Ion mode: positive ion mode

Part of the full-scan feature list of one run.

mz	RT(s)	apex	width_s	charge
741.577	185	4.8e3	2	-
660.623	185	4.7e3	2	-
384.792	185	4.7e3	2	-
471.503	185	3.2e4	3	-
593.311	185	1.3e4	3	2
834.978	185	9.4e3	2	1
569.641	185	7.6e3	3	3
695.354	185	7.1e3	3	-
652.409	185	7.0e3	2	-
635.868	185	6.5e3	2	-
815.430	185	5.9e3	2	-
336.164	185	5.4e3	2	-
541.286	186	1.6e4	2	2
634.855	186	9.9e3	2	-
489.265	186	6.9e3	2	-
552.281	186	6.2e3	2	-
488.759	186	3.1e4	2	-
505.594	186	2.9e4	2	3
488.507	186	2.4e4	2	2
651.007	186	2.1e4	2	3
652.005	186	6.0e3	2	-
497.996	186	5.9e3	2	2
388.932	186	5.3e3	2	-
518.240	186	5.2e3	2	-
651.673	186	1.2e4	3	-
486.586	186	1.1e4	2	3
520.787	186	8.2e3	3	-
693.712	186	8.0e3	2	3
757.890	186	7.7e3	2	2
521.037	186	5.9e3	2	-
745.312	187	1.3e4	2	2
243.206	187	1.3e4	2	-
484.562	187	1.2e4	2	-
509.862	187	9.8e3	2	3
279.092	187	9.1e3	18	-
373.161	187	9.0e3	2	-
491.886	187	8.7e3	2	3
548.052	187	7.0e3	2	-
373.409	187	6.5e3	2	-
737.826	187	5.9e3	2	2
492.551	187	5.4e3	2	3
485.227	187	5.0e3	2	-
451.218	187	1.0e4	2	-
547.798	187	5.9e3	2	-
525.495	187	5.8e3	2	-
680.359	187	2.7e4	2	-
516.007	187	2.7e4	2	-
470.985	187	2.5e4	1	-
515.756	187	2.3e4	2	2
687.337	187	1.5e4	2	3
481.749	187	1.3e4	2	2
962.490	187	1.0e4	2	1
984.470	187	9.2e3	2	1
516.505	187	7.3e3	3	-
422.552	187	7.3e3	2	-
413.008	187	7.3e3	2	-
723.771	187	6.4e3	2	-
461.755	187	6.4e3	1	-
500.722	187	6.3e3	2	-
412.807	187	6.0e3	2	-
699.980	187	5.8e3	1	-
413.205	187	5.6e3	2	-
694.998	187	5.5e3	2	-
793.438	187	5.4e3	2	-
525.243	187	5.2e3	1	2
512.012	187	4.9e3	2	-
521.285	188	1.2e4	3	-
681.353	188	1.2e4	3	-
480.268	188	1.1e4	1	-
682.015	188	1.1e4	2	3
502.011	188	6.6e3	2	-
723.970	188	6.2e3	3	-
321.501	188	5.5e3	2	3
633.317	188	4.8e3	3	-
361.709	188	1.4e4	2	2
367.107	188	6.8e3	2	-
681.511	188	5.6e3	2	-
521.778	188	5.2e3	3	-
273.166	189	1.2e4	3	-
713.420	189	9.3e3	2	-
692.867	189	7.1e3	2	2
696.438	189	5.6e3	2	-
465.211	189	1.5e4	3	1
612.825	189	7.6e3	2	-
414.750	189	5.1e3	2	-
260.185	189	1.7e4	2	1
559.341	189	7.8e3	2	-
217.107	189	6.9e3	2	-
562.306	189	6.1e3	2	-
231.904	189	5.0e3	3	-
239.088	190	2.0e4	3	1
229.139	190	1.3e4	5	-
272.936	190	6.7e3	3	-
520.773	190	6.4e3	3	2
558.636	190	5.1e3	3	3
572.834	190	5.1e3	2	2
562.509	190	4.9e3	2	-
840.449	190	1.1e4	2	1
439.699	190	8.4e3	2	-
777.422	190	5.5e3	4	2
